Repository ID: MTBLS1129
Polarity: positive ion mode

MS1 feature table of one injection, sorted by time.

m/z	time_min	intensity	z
441.193	6.49	6.5e3	-
914.029	6.49	5.4e3	-
345.168	6.49	5.2e3	-
697.939	6.49	4.6e3	2
399.227	6.49	4.5e3	-
760.582	6.49	1.7e4	-
251.152	6.49	1.6e4	-
494.219	6.49	1.4e4	1
471.326	6.49	8.8e3	-
415.191	6.49	7.0e3	-
518.779	6.49	6.3e3	-
468.759	6.49	5.9e3	-
290.158	6.49	4.0e3	-
485.264	6.50	2.8e4	-
476.747	6.50	1.5e4	-
623.298	6.50	5.7e3	-
506.275	6.50	1.5e4	-
247.630	6.50	1.3e4	-
257.601	6.50	1.2e4	-
539.239	6.50	1.1e4	1
566.313	6.50	8.4e3	1
445.271	6.50	6.6e3	1
269.664	6.50	4.6e3	-
530.322	6.50	4.2e3	-
151.034	6.51	7.1e3	-
280.096	6.51	6.6e3	-
548.372	6.52	3.3e4	1
327.289	6.52	1.3e4	1
513.285	6.52	6.3e3	-
544.232	6.52	4.5e3	-
644.261	6.52	3.9e3	-
572.371	6.52	3.1e4	1
594.351	6.52	1.4e4	-
629.315	6.52	1.3e4	-
570.353	6.52	1.2e4	1
625.391	6.52	7.1e3	-
298.346	6.52	7.0e3	1
494.317	6.52	6.5e3	-
473.264	6.52	6.3e3	-
293.662	6.52	3.9e3	-
